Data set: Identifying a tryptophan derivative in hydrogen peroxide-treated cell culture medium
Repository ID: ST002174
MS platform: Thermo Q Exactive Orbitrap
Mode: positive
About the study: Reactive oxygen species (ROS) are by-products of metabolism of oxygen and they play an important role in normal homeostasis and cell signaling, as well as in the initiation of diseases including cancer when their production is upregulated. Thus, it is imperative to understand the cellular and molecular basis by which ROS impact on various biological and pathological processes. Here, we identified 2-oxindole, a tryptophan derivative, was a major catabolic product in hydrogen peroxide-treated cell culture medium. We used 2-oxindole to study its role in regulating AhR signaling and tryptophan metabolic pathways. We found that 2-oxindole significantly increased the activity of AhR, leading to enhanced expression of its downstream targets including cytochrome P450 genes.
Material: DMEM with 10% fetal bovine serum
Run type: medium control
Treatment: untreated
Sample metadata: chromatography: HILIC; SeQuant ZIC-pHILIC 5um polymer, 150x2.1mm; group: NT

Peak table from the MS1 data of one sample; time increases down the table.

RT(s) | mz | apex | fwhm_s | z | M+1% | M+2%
642 | 257.8090 | 3.8e5 | 15 | - | - | -
642 | 86.0969 | 3.4e5 | 10 | - | - | -
642 | 654.7475 | 3.3e5 | 8 | 2 | 59 | -
642 | 405.6343 | 3.2e5 | 10 | - | - | -
642 | 257.6076 | 3.0e5 | 13 | - | - | -
642 | 258.6097 | 2.9e5 | 13 | - | - | -
642 | 259.2529 | 2.5e5 | 11 | - | - | -
642 | 269.5944 | 2.5e5 | 18 | - | - | -
642 | 256.9733 | 2.4e5 | 13 | - | - | -
642 | 258.1586 | 2.1e5 | 18 | - | - | -
642 | 258.0574 | 1.8e5 | 18 | - | - | -
642 | 904.7721 | 1.8e5 | 15 | - | - | -
642 | 257.8184 | 1.7e5 | 9 | - | - | -
642 | 258.4006 | 1.7e5 | 16 | - | - | -
642 | 439.0637 | 1.5e5 | 6 | - | - | -
642 | 186.9354 | 1.2e5 | 16 | - | - | -
642 | 461.6201 | 1.1e5 | 22 | - | - | -
642 | 224.2116 | 1.1e5 | 47 | - | - | -
642 | 157.0781 | 1.1e5 | 12 | - | - | -
642 | 133.8418 | 1.1e5 | 16 | - | - | -
642 | 115.4049 | 1.0e5 | 15 | - | - | -
642 | 94.0455 | 9.7e4 | 15 | - | - | -
642 | 327.1398 | 9.2e4 | 22 | - | - | -
642 | 88.3558 | 6.7e4 | 10 | - | - | -
643 | 259.2621 | 2.9e5 | 16 | - | - | -
643 | 256.9639 | 2.9e5 | 16 | - | - | -
643 | 469.1970 | 2.2e5 | 15 | - | - | -
643 | 339.6137 | 2.1e5 | 13 | - | - | -
643 | 240.0993 | 1.9e5 | 13 | - | - | -
643 | 270.0930 | 1.9e5 | 15 | - | - | -
643 | 109.7137 | 1.9e5 | 10 | - | - | -
643 | 426.6245 | 1.8e5 | 10 | - | - | -
643 | 104.1262 | 1.5e5 | 10 | - | - | -
643 | 97.0764 | 1.5e5 | 16 | - | - | -
643 | 628.3194 | 1.3e5 | 21 | - | - | -
643 | 226.1927 | 1.3e5 | 16 | - | - | -
643 | 461.6270 | 1.3e5 | 12 | - | - | -
643 | 279.2520 | 1.2e5 | 20 | - | - | -
643 | 186.9371 | 1.2e5 | 16 | - | - | -
643 | 104.0884 | 1.1e5 | 16 | - | - | -
643 | 74.0489 | 1.1e5 | 11 | - | - | -
643 | 132.1308 | 1.1e5 | 16 | - | - | -
643 | 100.5302 | 1.1e5 | 18 | - | - | -
643 | 353.4255 | 9.4e4 | 17 | - | - | -
643 | 200.0717 | 8.9e4 | 10 | - | - | -
645 | 84.0449 | 3.8e5 | 11 | - | - | -
645 | 161.0916 | 3.6e5 | 10 | - | - | -
645 | 208.0606 | 3.0e5 | 13 | - | - | -
645 | 399.1364 | 2.8e5 | 11 | - | - | -
645 | 384.1566 | 2.7e5 | 9 | - | - | -
645 | 74.0720 | 1.9e5 | 11 | - | - | -
645 | 102.0735 | 1.9e5 | 11 | - | - | -
645 | 347.6026 | 1.8e5 | 15 | - | - | -
645 | 221.0180 | 1.7e5 | 13 | - | - | -
645 | 102.0362 | 1.5e5 | 13 | - | - | -
645 | 540.1765 | 1.0e5 | 10 | - | - | -
645 | 180.0611 | 9.3e4 | 11 | - | - | -
645 | 415.1140 | 8.6e4 | 10 | - | - | -
645 | 193.0802 | 8.5e4 | 8 | - | - | -
645 | 115.4039 | 8.3e4 | 19 | - | - | -
645 | 69.8124 | 7.3e4 | 18 | - | - | -
645 | 78.2671 | 5.8e4 | 19 | - | - | -
647 | 121.0626 | 3.2e5 | 10 | - | - | -
647 | 78.0677 | 3.1e5 | 10 | - | - | -
647 | 123.0553 | 2.9e5 | 17 | - | - | -
647 | 380.1502 | 2.9e5 | 8 | - | - | -
647 | 132.1319 | 2.5e5 | 13 | - | - | -
647 | 124.0726 | 1.7e5 | 6 | - | - | -
647 | 518.1948 | 1.6e5 | 11 | - | - | -
647 | 332.1070 | 1.5e5 | 8 | - | - | -
647 | 421.1308 | 1.0e5 | 11 | - | - | -
647 | 88.3566 | 9.5e4 | 18 | - | - | -
647 | 131.6602 | 9.3e4 | 8 | - | - | -
647 | 131.6569 | 8.4e4 | 11 | - | - | -
647 | 76.0398 | 7.0e4 | 11 | - | - | -
649 | 120.1368 | 3.6e5 | 10 | - | - | -
649 | 142.0472 | 2.2e5 | 10 | - | - | -
649 | 263.1454 | 2.1e5 | 10 | - | - | -
649 | 102.0368 | 1.7e5 | 8 | - | - | -
649 | 396.1279 | 1.5e5 | 6 | - | - | -
649 | 98.0604 | 1.4e5 | 14 | - | - | -
649 | 198.0421 | 1.3e5 | 11 | - | - | -
649 | 84.0573 | 1.3e5 | 13 | - | - | -
649 | 74.0492 | 1.2e5 | 7 | - | - | -
649 | 74.0724 | 1.2e5 | 8 | - | - | -
649 | 250.0501 | 1.1e5 | 25 | - | - | -
650 | 343.1632 | 1.2e5 | 9 | - | - | -
650 | 322.1096 | 1.1e5 | 6 | - | - | -
650 | 80.0293 | 5.9e4 | 6 | - | - | -
651 | 164.0290 | 2.8e5 | 11 | - | - | -
651 | 91.0678 | 2.3e5 | 12 | - | - | -
651 | 131.9664 | 1.7e5 | 11 | - | - | -
651 | 133.0458 | 1.1e5 | 11 | - | - | -
651 | 272.0789 | 9.9e4 | 9 | - | - | -
651 | 131.8931 | 7.8e4 | 11 | - | - | -
651 | 154.0582 | 6.9e4 | 11 | - | - | -
653 | 84.0580 | 3.6e5 | 10 | - | - | -
653 | 155.9698 | 1.7e5 | 7 | - | - | -
653 | 91.0049 | 1.6e5 | 5 | - | - | -
653 | 125.0380 | 1.4e5 | 21 | - | - | -
653 | 90.0087 | 1.4e5 | 7 | - | - | -
653 | 118.1227 | 8.4e4 | 14 | - | - | -
653 | 164.9718 | 7.8e4 | 14 | - | - | -
653 | 90.1024 | 7.1e4 | 7 | - | - | -
653 | 233.0624 | 4.6e4 | 13 | - | - | -
655 | 129.0659 | 2.2e5 | 10 | - | - | -
655 | 149.0230 | 2.1e5 | 15 | - | - | -
655 | 156.1820 | 1.6e5 | 6 | - | - | -
655 | 131.0816 | 1.5e5 | 13 | - | - | -
655 | 91.0995 | 1.4e5 | 6 | - | - | -
655 | 90.1017 | 1.2e5 | 6 | - | - | -
655 | 112.0871 | 1.1e5 | 27 | - | - | -
655 | 88.0762 | 9.5e4 | 34 | - | - | -
655 | 180.0439 | 9.4e4 | 26 | - | - | -
655 | 194.0768 | 8.8e4 | 13 | - | - | -
655 | 165.2026 | 8.1e4 | 14 | - | - | -
655 | 94.0787 | 7.9e4 | 13 | - | - | -
655 | 165.0676 | 7.7e4 | 29 | - | - | -
655 | 378.1147 | 7.6e4 | 10 | - | - | -
655 | 156.1377 | 7.1e4 | 7 | - | - | -
655 | 167.0333 | 6.2e4 | 9 | - | - | -
655 | 200.0660 | 5.8e4 | 14 | - | - | -
655 | 166.0858 | 5.5e4 | 14 | - | - | -
655 | 168.0321 | 3.2e4 | 9 | - | - | -
655 | 96.0448 | 3.1e4 | 10 | - | - | -
655 | 236.1003 | 2.9e4 | 10 | - | - | -
656 | 165.0488 | 3.5e5 | 15 | - | - | -
656 | 195.0738 | 1.2e5 | 11 | - | - | -
656 | 110.0503 | 1.2e5 | 14 | - | - | -
656 | 130.0358 | 1.2e5 | 10 | - | - | -
656 | 111.0554 | 9.6e4 | 20 | - | - | -
656 | 212.1520 | 8.4e4 | 13 | - | - | -
656 | 110.0930 | 7.4e4 | 14 | - | - | -
656 | 139.0496 | 6.8e4 | 9 | - | - | -
656 | 382.1311 | 6.0e4 | 8 | - | - | -
656 | 387.1511 | 6.0e4 | 14 | - | - | -
656 | 200.0400 | 5.6e4 | 10 | - | - | -
656 | 118.0558 | 5.2e4 | 12 | - | - | -
656 | 198.0882 | 5.0e4 | 12 | - | - | -
656 | 534.2528 | 4.8e4 | 12 | - | - | -
656 | 169.0288 | 4.7e4 | 9 | - | - | -
656 | 194.1169 | 3.3e4 | 10 | - | - | -
658 | 230.0950 | 3.0e5 | 11 | - | - | -
658 | 165.1271 | 2.3e5 | 14 | - | - | -
658 | 94.0793 | 8.5e4 | 9 | - | - | -
658 | 261.0701 | 8.3e4 | 14 | - | - | -
658 | 220.0808 | 8.2e4 | 17 | - | - | -
658 | 243.0948 | 5.9e4 | 7 | - | - | -
658 | 211.0513 | 4.8e4 | 10 | - | - | -
659 | 89.0684 | 1.4e5 | 14 | - | - | -
659 | 212.1500 | 1.3e5 | 32 | - | - | -
659 | 100.0560 | 7.1e4 | 14 | - | - | -
659 | 111.0685 | 5.9e4 | 11 | - | - | -
659 | 272.1086 | 3.9e4 | 7 | - | - | -
659 | 82.0528 | 3.7e4 | 8 | - | - | -
659 | 293.0836 | 3.4e4 | 10 | - | - | -
659 | 202.0678 | 3.1e4 | 8 | - | - | -
660 | 95.0608 | 3.7e5 | 18 | - | - | -
660 | 102.0917 | 3.2e4 | 14 | - | - | -
660 | 88.1126 | 3.2e4 | 8 | - | - | -
660 | 241.0951 | 2.8e4 | 8 | - | - | -
662 | 268.1016 | 3.7e5 | 12 | 1 | 12 | -
662 | 164.0906 | 3.7e5 | 17 | - | - | -
662 | 383.1148 | 3.2e5 | 14 | 1 | 14 | -
662 | 93.0452 | 2.6e5 | 14 | - | - | -
662 | 244.0783 | 2.3e5 | 15 | - | - | -
662 | 158.0806 | 1.7e5 | 18 | - | - | -
662 | 269.0987 | 1.4e5 | 9 | - | - | -
662 | 290.0835 | 1.3e5 | 12 | - | - | -
662 | 239.0881 | 1.0e5 | 14 | - | - | -
662 | 117.0760 | 9.5e4 | 18 | - | - | -
662 | 167.0919 | 9.2e4 | 12 | - | - | -
662 | 281.0289 | 8.5e4 | 9 | - | - | -
662 | 219.0258 | 7.0e4 | 17 | - | - | -
662 | 335.0935 | 6.2e4 | 15 | - | - | -
662 | 337.0782 | 6.1e4 | 9 | - | - | -
662 | 190.1068 | 5.6e4 | 15 | - | - | -
662 | 140.0017 | 4.9e4 | 6 | - | - | -
662 | 291.0804 | 4.7e4 | 6 | - | - | -
662 | 391.1004 | 4.7e4 | 11 | - | - | -
662 | 200.0223 | 3.7e4 | 8 | - | - | -
662 | 204.2257 | 3.7e4 | 6 | - | - | -
662 | 215.0935 | 3.4e4 | 11 | - | - | -
662 | 228.2313 | 3.4e4 | 12 | - | - | -
662 | 489.1244 | 3.2e4 | 7 | - | - | -
662 | 406.1306 | 3.2e4 | 8 | - | - | -
663 | 233.0759 | 2.0e5 | 9 | - | - | -
663 | 184.0449 | 1.4e5 | 8 | - | - | -
663 | 234.0729 | 1.3e5 | 11 | - | - | -
663 | 141.0506 | 1.0e5 | 32 | - | - | -
663 | 239.1380 | 8.7e4 | 21 | - | - | -
663 | 307.0251 | 8.0e4 | 14 | - | - | -
663 | 139.0500 | 7.0e4 | 25 | - | - | -
663 | 181.0279 | 6.7e4 | 9 | - | - | -
663 | 310.2576 | 6.4e4 | 20 | - | - | -
663 | 419.3141 | 5.7e4 | 17 | - | - | -
663 | 194.0319 | 5.6e4 | 14 | - | - | -
663 | 164.9815 | 4.5e4 | 5 | - | - | -
663 | 412.1121 | 3.9e4 | 6 | - | - | -
663 | 209.0773 | 3.5e4 | 10 | - | - | -
664 | 191.0674 | 1.0e5 | 9 | - | - | -
664 | 302.0697 | 7.4e4 | 18 | - | - | -
664 | 134.0446 | 6.6e4 | 8 | - | - | -
664 | 380.1899 | 4.5e4 | 15 | - | - | -
664 | 172.1521 | 4.2e4 | 8 | - | - | -
665 | 156.0419 | 3.1e5 | 13 | - | - | -
665 | 192.0366 | 2.5e5 | 7 | - | - | -
665 | 130.0774 | 2.4e5 | 16 | - | - | -
665 | 350.1048 | 1.3e5 | 7 | - | - | -
665 | 190.0703 | 1.1e5 | 9 | - | - | -
665 | 212.0397 | 5.7e4 | 14 | - | - | -
665 | 126.0665 | 4.4e4 | 17 | - | - | -
667 | 153.0285 | 3.6e5 | 11 | - | - | -
667 | 169.0578 | 1.9e5 | 8 | - | - | -
667 | 330.0719 | 1.7e5 | 8 | - | - | -
667 | 339.0897 | 9.5e4 | 8 | - | - | -
667 | 366.0825 | 6.8e4 | 7 | - | - | -
667 | 264.0834 | 6.6e4 | 10 | - | - | -
667 | 292.0739 | 6.3e4 | 8 | - | - | -
667 | 110.0507 | 5.2e4 | 14 | - | - | -
668 | 203.2223 | 2.8e5 | 34 | - | - | -
668 | 103.0506 | 2.3e5 | 13 | - | - | -
668 | 317.1078 | 2.0e5 | 12 | - | - | -
668 | 464.1736 | 1.3e5 | 9 | - | - | -
668 | 170.0145 | 1.3e5 | 7 | - | - | -
668 | 170.0948 | 1.1e5 | 8 | - | - | -
670 | 300.6442 | 1.7e5 | 43 | - | - | -
670 | 226.0499 | 1.6e5 | 13 | - | - | -
670 | 904.7655 | 1.1e5 | 19 | - | - | -
670 | 317.0506 | 9.9e4 | 10 | - | - | -
670 | 458.0995 | 7.9e4 | 11 | - | - | -
670 | 303.1416 | 7.0e4 | 8 | - | - | -
670 | 92.0169 | 6.5e4 | 7 | - | - | -
670 | 112.0230 | 5.5e4 | 10 | - | - | -
670 | 233.9140 | 5.2e4 | 7 | - | - | -
671 | 211.0687 | 3.4e5 | 14 | - | - | -
671 | 227.0460 | 1.5e5 | 14 | - | - | -
671 | 164.0907 | 1.4e5 | 8 | - | - | -
671 | 147.5788 | 1.3e5 | 12 | - | - | -
671 | 333.0852 | 1.1e5 | 11 | - | - | -
671 | 442.1223 | 1.1e5 | 9 | - | - | -
671 | 102.0495 | 8.7e4 | 12 | - | - | -
671 | 214.0443 | 8.0e4 | 7 | - | - | -
671 | 125.0822 | 7.3e4 | 29 | - | - | -
671 | 117.0679 | 5.8e4 | 20 | - | - | -
671 | 85.0704 | 4.8e4 | 12 | - | - | -
673 | 147.1085 | 1.5e5 | 11 | - | - | -
673 | 80.0500 | 1.3e5 | 15 | - | - | -
673 | 148.5692 | 1.2e5 | 15 | - | - | -
673 | 101.0713 | 1.1e5 | 17 | - | - | -
673 | 82.0657 | 9.1e4 | 10 | - | - | -
673 | 442.1348 | 8.2e4 | 9 | - | - | -
673 | 268.0724 | 6.7e4 | 11 | - | - | -
675 | 126.0473 | 2.6e5 | 11 | - | - | -
675 | 273.0869 | 2.4e5 | 12 | - | - | -
675 | 192.0627 | 2.0e5 | 14 | - | - | -
675 | 148.5734 | 1.9e5 | 6 | - | - | -
675 | 545.1675 | 1.8e5 | 8 | - | - | -
675 | 523.1157 | 1.8e5 | 8 | - | - | -
675 | 148.2905 | 1.4e5 | 15 | - | - | -
675 | 567.1490 | 1.0e5 | 9 | - | - | -
675 | 420.0833 | 9.2e4 | 6 | - | - | -
675 | 102.0869 | 7.3e4 | 12 | - | - | -
675 | 420.1527 | 6.7e4 | 6 | - | - | -
675 | 213.0940 | 6.3e4 | 16 | - | - | -
675 | 100.0761 | 6.2e4 | 6 | - | - | -
675 | 100.5300 | 5.9e4 | 8 | - | - | -
676 | 251.0357 | 3.4e5 | 11 | - | - | -
676 | 148.0080 | 3.3e5 | 14 | - | - | -
676 | 149.0429 | 3.0e5 | 14 | - | - | -
676 | 147.8553 | 2.9e5 | 9 | - | - | -
676 | 148.2032 | 2.0e5 | 15 | - | - | -
676 | 84.9991 | 2.0e5 | 15 | - | - | -
676 | 147.5750 | 2.0e5 | 11 | - | - | -
676 | 85.0844 | 1.3e5 | 12 | - | - | -
676 | 172.0316 | 1.1e5 | 14 | - | - | -
676 | 112.0396 | 1.0e5 | 15 | - | - | -
676 | 124.0871 | 8.4e4 | 14 | - | - | -
676 | 294.2053 | 7.6e4 | 29 | - | - | -
677 | 267.0966 | 3.2e5 | 12 | - | - | -
677 | 361.1816 | 1.4e5 | 11 | - | - | -
677 | 448.2164 | 1.1e5 | 36 | - | - | -
677 | 120.0444 | 9.8e4 | 17 | - | - | -
679 | 307.1255 | 2.3e5 | 9 | - | - | -
679 | 136.0633 | 2.0e5 | 4 | - | - | -
680 | 331.0688 | 3.2e5 | 9 | - | - | -
680 | 331.1384 | 2.6e5 | 9 | - | - | -
680 | 274.0712 | 2.4e5 | 6 | - | - | -
680 | 306.1285 | 1.5e5 | 6 | - | - | -
682 | 89.0554 | 2.6e5 | 11 | - | - | -
682 | 149.1561 | 1.4e5 | 9 | - | - | -
682 | 88.3559 | 1.1e5 | 15 | - | - | -
684 | 136.0636 | 3.7e5 | 8 | - | - | -
684 | 736.3002 | 1.5e5 | 17 | - | - | -
685 | 461.6231 | 2.4e5 | 18 | - | - | -
685 | 353.1075 | 2.4e5 | 13 | - | - | -
685 | 355.2873 | 1.8e5 | 58 | - | - | -
685 | 100.5304 | 1.4e5 | 20 | - | - | -
685 | 133.8434 | 1.3e5 | 10 | - | - | -
685 | 88.3569 | 1.2e5 | 14 | - | - | -
685 | 166.0635 | 1.1e5 | 40 | - | - | -
687 | 140.0105 | 3.7e5 | 23 | - | - | -
687 | 354.1043 | 2.7e5 | 13 | - | - | -
687 | 354.0916 | 2.1e5 | 8 | - | - | -
687 | 353.4287 | 1.9e5 | 15 | - | - | -
687 | 628.3179 | 1.9e5 | 21 | - | - | -
687 | 115.4051 | 1.6e5 | 20 | - | - | -
687 | 183.5750 | 1.5e5 | 20 | - | - | -
687 | 71.0735 | 1.4e5 | 12 | - | - | -
687 | 94.0456 | 1.2e5 | 25 | - | - | -
687 | 133.8420 | 9.8e4 | 16 | - | - | -
688 | 294.5789 | 3.6e5 | 15 | - | - | -
688 | 641.7370 | 2.2e5 | 8 | - | - | -
688 | 279.2515 | 2.0e5 | 17 | - | - | -
688 | 207.0581 | 2.0e5 | 22 | - | - | -
688 | 226.1942 | 1.9e5 | 21 | - | - | -
688 | 904.7947 | 9.6e4 | 27 | - | - | -
688 | 69.0341 | 8.4e4 | 15 | - | - | -
690 | 183.8987 | 3.7e5 | 8 | - | - | -
690 | 183.3880 | 3.7e5 | 15 | - | - | -
690 | 184.7606 | 3.6e5 | 15 | - | - | -
690 | 904.7774 | 2.1e5 | 20 | - | - | -
690 | 390.1234 | 1.9e5 | 14 | - | - | -
690 | 115.4034 | 1.8e5 | 18 | - | - | -
690 | 184.0163 | 1.7e5 | 12 | - | - | -
690 | 133.8411 | 1.5e5 | 29 | - | - | -
690 | 262.1270 | 1.3e5 | 22 | - | - | -
690 | 366.0232 | 1.3e5 | 20 | - | - | -
690 | 78.2669 | 1.2e5 | 18 | - | - | -
690 | 69.8124 | 8.8e4 | 21 | - | - | -
692 | 183.7709 | 3.7e5 | 21 | 3 | 57 | -
692 | 469.6557 | 3.5e5 | 15 | - | - | -
692 | 386.1119 | 3.2e5 | 12 | - | - | -
692 | 733.2702 | 2.9e5 | 11 | - | - | -
692 | 281.0565 | 1.2e5 | 13 | - | - | -
692 | 101.0600 | 1.2e5 | 9 | - | - | -
692 | 78.2681 | 9.8e4 | 16 | - | - | -
693 | 592.1600 | 3.7e5 | 14 | - | - | -
693 | 286.5900 | 3.6e5 | 16 | 2 | 37 | -
693 | 572.1868 | 3.5e5 | 7 | - | - | -
693 | 171.1129 | 2.6e5 | 14 | - | - | -
693 | 87.1003 | 2.0e5 | 15 | - | - | -
693 | 477.6446 | 1.7e5 | 9 | - | - | -
693 | 417.1117 | 1.6e5 | 13 | - | - | -
693 | 100.0761 | 1.3e5 | 13 | - | - | -
694 | 184.2552 | 3.2e5 | 17 | - | - | -
694 | 215.5709 | 2.1e5 | 9 | - | - | -
694 | 561.1918 | 1.8e5 | 14 | - | - | -
696 | 449.0870 | 2.0e5 | 11 | - | - | -
697 | 578.2264 | 2.4e5 | 17 | - | - | -
697 | 307.5744 | 1.4e5 | 10 | - | - | -
697 | 560.0771 | 1.3e5 | 13 | - | - | -
697 | 561.0746 | 1.2e5 | 7 | - | - | -
697 | 124.0411 | 1.2e5 | 64 | - | - | -
699 | 222.0285 | 2.9e5 | 31 | - | - | -
699 | 297.5873 | 2.5e5 | 18 | - | - | -
699 | 116.0344 | 9.1e4 | 12 | - | - | -
699 | 184.0383 | 8.8e4 | 12 | - | - | -
700 | 117.0315 | 1.4e5 | 7 | - | - | -
700 | 339.0918 | 1.1e5 | 7 | - | - | -
700 | 124.0871 | 9.2e4 | 110 | - | - | -
700 | 158.1286 | 6.1e4 | 9 | - | - | -
702 | 284.0316 | 1.9e5 | 20 | - | - | -
702 | 335.0628 | 1.1e5 | 17 | - | - | -
702 | 340.0888 | 1.0e5 | 12 | - | - | -
702 | 487.0715 | 9.2e4 | 16 | - | - | -
702 | 405.1088 | 7.3e4 | 12 | - | - | -
702 | 302.5847 | 5.5e4 | 10 | - | - | -
703 | 76.0519 | 2.8e5 | 12 | - | - | -
703 | 76.0276 | 1.6e5 | 10 | - | - | -
703 | 198.0524 | 1.6e5 | 10 | - | - | -
703 | 92.0469 | 1.4e5 | 21 | - | - | -
703 | 294.2054 | 1.1e5 | 67 | - | - | -
703 | 74.0243 | 8.6e4 | 10 | - | - | -
703 | 75.0213 | 7.8e4 | 10 | - | - | -
703 | 356.0860 | 7.3e4 | 6 | - | - | -
703 | 250.9973 | 5.1e4 | 10 | - | - | -
703 | 76.0037 | 3.9e4 | 11 | - | - | -
705 | 171.1124 | 3.1e5 | 18 | - | - | -
705 | 118.0384 | 3.0e5 | 4 | - | - | -
705 | 118.0791 | 2.3e5 | 10 | - | - | -
705 | 117.0662 | 1.8e5 | 13 | - | - | -
705 | 378.0679 | 1.8e5 | 11 | - | - | -
705 | 217.0595 | 9.8e4 | 10 | - | - | -
705 | 212.0385 | 7.3e4 | 10 | - | - | -
705 | 214.0666 | 7.1e4 | 7 | - | - | -
705 | 111.0556 | 6.3e4 | 11 | - | - | -
705 | 221.0877 | 4.1e4 | 10 | - | - | -
705 | 379.1030 | 3.4e4 | 10 | - | - | -
706 | 302.1232 | 3.8e5 | 11 | - | - | -
706 | 421.1102 | 2.2e5 | 10 | - | - | -
706 | 248.0522 | 1.0e5 | 7 | - | - | -
706 | 400.0497 | 4.6e4 | 7 | - | - | -
706 | 595.7220 | 4.4e4 | 9 | - | - | -
707 | 157.0802 | 2.6e5 | 9 | - | - | -
707 | 180.0613 | 2.5e5 | 14 | - | - | -
707 | 100.0510 | 2.1e5 | 13 | - | - | -
707 | 119.0350 | 1.6e5 | 12 | - | - | -
707 | 330.1450 | 1.3e5 | 9 | - | - | -
707 | 164.0845 | 1.1e5 | 40 | - | - | -
